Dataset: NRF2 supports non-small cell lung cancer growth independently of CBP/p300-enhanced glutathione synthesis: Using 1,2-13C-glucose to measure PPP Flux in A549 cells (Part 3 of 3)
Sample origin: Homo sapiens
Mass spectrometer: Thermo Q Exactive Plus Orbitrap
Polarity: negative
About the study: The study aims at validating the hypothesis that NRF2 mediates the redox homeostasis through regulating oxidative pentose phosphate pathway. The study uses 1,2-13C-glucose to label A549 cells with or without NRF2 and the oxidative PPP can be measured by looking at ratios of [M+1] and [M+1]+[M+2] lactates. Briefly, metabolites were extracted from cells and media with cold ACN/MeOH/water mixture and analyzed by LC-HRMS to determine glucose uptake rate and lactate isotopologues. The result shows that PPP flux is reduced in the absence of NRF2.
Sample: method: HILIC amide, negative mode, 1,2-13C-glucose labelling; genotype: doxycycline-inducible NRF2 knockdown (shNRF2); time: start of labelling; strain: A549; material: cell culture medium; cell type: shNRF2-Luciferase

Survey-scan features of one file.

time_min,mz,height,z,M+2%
0.92,359.296,5.7e5,1,-
0.92,146.907,3.7e5,-,-
0.92,257.939,2.9e5,-,-
0.92,698.287,2.5e5,1,-
0.92,511.276,1.9e5,-,-
0.92,353.342,1.4e5,-,-
0.92,200.998,1.4e5,-,-
0.92,226.061,1.3e5,-,-
0.92,461.116,1.2e5,-,-
0.92,209.004,1.1e5,-,-
0.92,413.853,8.7e4,-,-
0.92,155.873,7.1e4,-,-
0.92,339.327,8.9e5,1,-
0.92,527.235,4.6e5,1,-
0.92,169.833,3.4e5,-,-
0.92,595.542,2.4e5,1,-
0.92,513.219,2.3e5,-,-
0.92,325.311,2.2e5,-,-
0.92,253.075,1.5e5,-,-
0.92,381.374,1.3e5,-,-
0.92,445.085,1.3e5,-,-
0.92,384.822,1.3e5,-,-
0.92,157.050,1.0e5,-,-
0.92,423.312,9.3e4,-,-
0.92,257.139,8.9e4,-,-
0.92,286.951,8.7e4,-,-
0.92,471.384,8.7e4,-,-
0.92,194.855,8.2e4,-,-
0.92,137.985,8.2e4,-,-
0.92,120.019,8.1e4,-,-
0.92,337.275,7.7e4,-,-
0.92,128.009,7.7e4,-,-
0.92,375.290,7.6e4,-,-
0.92,268.094,6.9e4,-,-
0.93,225.061,1.0e6,-,-
0.93,149.008,6.0e5,-,-
0.93,388.816,2.4e5,-,-
0.93,389.159,2.4e5,-,-
0.93,352.858,2.4e5,-,-
0.93,386.819,2.1e5,-,-
0.93,197.962,2.0e5,-,-
0.93,127.075,1.7e5,-,-
0.93,363.184,1.6e5,-,-
0.93,425.306,1.4e5,-,-
0.93,598.517,1.3e5,-,-
0.93,471.172,1.2e5,-,-
0.93,417.337,1.1e5,-,-
0.93,356.852,9.9e4,-,-
0.93,176.997,9.5e4,-,-
0.93,361.311,9.3e4,-,-
0.93,185.081,7.6e4,-,-
0.93,311.295,1.2e6,1,-
0.93,68.994,6.6e5,-,-
0.93,351.185,5.5e5,1,-
0.93,235.064,3.7e5,-,-
0.93,171.831,1.8e5,-,-
0.93,195.138,1.7e5,-,-
0.93,583.187,7.3e4,-,-
0.94,132.867,3.0e5,-,-
0.94,354.855,2.1e5,-,-
0.94,337.311,1.4e5,-,-
0.94,201.112,1.3e5,-,-
0.94,302.055,8.2e4,-,-
0.94,227.059,8.1e4,-,-
0.94,388.155,9.3e5,-,-
0.94,233.154,9.0e5,1,-
0.94,239.128,7.1e5,-,-
0.94,329.270,6.5e5,1,-
0.94,343.170,6.1e5,1,-
0.94,297.280,5.0e5,1,-
0.94,259.813,3.1e5,-,-
0.94,448.064,2.7e5,-,-
0.94,316.075,2.3e5,-,-
0.94,421.299,2.2e5,-,-
0.94,275.165,1.8e5,-,-
0.94,521.082,1.7e5,-,-
0.94,327.233,1.7e5,-,-
0.94,390.813,1.7e5,-,-
0.94,295.264,1.6e5,-,-
0.94,286.273,1.5e5,-,-
0.94,433.066,1.4e5,-,-
0.94,329.037,1.2e5,-,-
0.94,467.214,1.2e5,-,-
0.94,428.873,9.9e4,-,-
0.95,365.267,7.8e5,1,-
0.95,369.301,3.4e5,1,-
0.95,261.813,3.0e5,-,-
0.95,567.536,2.4e5,1,-
0.95,309.280,2.0e5,-,-
0.95,403.288,1.9e5,-,-
0.95,225.080,1.7e5,-,-
0.95,264.160,1.7e5,-,-
0.95,209.118,1.6e5,-,-
0.95,323.171,1.3e5,-,-
0.95,385.307,1.2e5,-,-
0.95,381.029,1.2e5,-,-
0.95,358.993,1.1e5,-,-
0.95,157.122,1.6e6,1,-
0.95,381.195,3.0e5,-,-
0.95,154.993,2.4e5,-,-
0.95,225.149,2.4e5,-,-
0.95,173.117,2.3e5,-,-
0.95,74.989,2.1e5,-,-
0.95,399.323,2.1e5,-,-
0.95,390.240,2.1e5,-,-
0.95,371.259,1.6e5,-,-
0.95,214.050,1.3e5,-,-
0.95,247.170,1.1e5,-,-
0.95,153.022,1.0e5,-,-
0.95,159.065,1.0e5,-,-
0.95,315.075,1.5e6,-,-
0.95,371.066,1.3e6,1,19
0.95,447.064,6.9e5,-,-
0.95,389.076,4.4e5,-,-
0.95,279.233,4.4e5,1,-
0.95,539.504,4.0e5,1,-
0.95,93.000,3.8e5,-,-
0.95,277.166,3.2e5,-,-
0.95,70.816,3.0e5,-,-
0.95,326.270,2.7e5,-,-
0.95,343.285,2.5e5,-,-
0.95,337.187,2.2e5,-,-
0.95,381.241,1.6e5,-,-
0.95,507.030,1.5e5,-,-
0.95,431.033,1.4e5,-,-
0.95,305.248,1.4e5,-,-
0.95,418.326,1.3e5,-,-
0.95,156.004,1.3e5,-,-
0.95,538.412,1.3e5,-,-
0.95,473.384,9.4e4,-,-
0.95,136.862,8.9e4,-,-
0.95,217.042,8.7e4,-,-
0.95,430.871,8.4e4,-,-
0.96,126.904,1.1e6,-,-
0.96,488.238,9.5e5,1,-
0.96,630.485,8.9e5,-,-
0.96,179.037,8.7e5,-,-
0.96,658.517,8.6e5,1,-
0.96,117.018,4.8e5,-,-
0.96,166.014,4.5e5,-,-
0.96,417.251,4.5e5,1,-
0.96,389.291,3.1e5,1,-
0.96,303.233,3.0e5,-,-
0.96,351.252,2.6e5,-,-
0.96,95.980,2.6e5,-,-
0.96,357.014,2.2e5,-,-
0.96,171.065,1.9e5,-,-
0.96,523.331,1.8e5,-,-
0.96,167.019,1.7e5,-,-
0.96,212.129,1.6e5,-,-
0.96,221.154,1.6e5,-,-
0.96,413.221,1.4e5,-,-
0.96,327.254,1.2e5,-,-
0.96,561.487,1.2e5,-,-
0.96,197.118,1.2e5,-,-
0.96,197.092,1.2e5,-,-
0.96,186.113,7.2e5,-,-
0.96,277.144,6.5e5,1,-
0.96,315.254,3.5e5,1,-
0.96,511.473,2.4e5,1,-
0.96,484.782,2.2e5,-,-
0.96,92.020,2.1e5,-,-
0.96,482.783,1.7e5,-,-
0.96,449.061,1.6e5,-,-
0.96,207.138,1.6e5,-,-
0.96,439.265,1.6e5,-,-
0.96,295.155,1.5e5,-,-
0.96,93.018,1.2e5,-,-
0.96,270.995,1.2e5,-,-
0.96,358.296,8.4e4,-,-
0.97,219.102,1.5e6,1,-
0.97,417.322,4.3e5,-,-
0.97,63.808,3.3e5,-,-
0.97,157.086,2.8e5,-,-
0.97,436.272,2.4e5,-,-
0.97,359.047,2.2e5,-,-
0.97,211.133,2.1e5,-,-
0.97,299.202,1.7e5,-,-
0.97,346.871,1.5e5,-,-
0.97,155.107,1.3e5,-,-
0.97,411.235,1.2e5,-,-
0.97,383.190,9.8e4,-,-
0.97,224.027,1.6e6,1,10
0.97,299.026,1.0e6,-,-
0.97,337.236,8.4e5,1,-
0.97,237.149,6.5e5,1,-
0.97,410.221,5.9e5,-,-
0.97,253.217,5.8e5,1,55
0.97,631.489,4.1e5,-,-
0.97,267.233,3.5e5,1,-
0.97,323.220,3.5e5,-,-
0.97,495.300,3.3e5,-,-
0.97,393.268,2.5e5,-,-
0.97,88.969,2.2e5,-,-
0.97,345.032,2.1e5,-,-
0.97,300.026,2.1e5,-,-
0.97,375.024,2.0e5,-,-
0.97,203.110,1.8e5,-,-
0.97,135.944,1.6e5,-,-
0.97,212.973,1.2e5,-,-
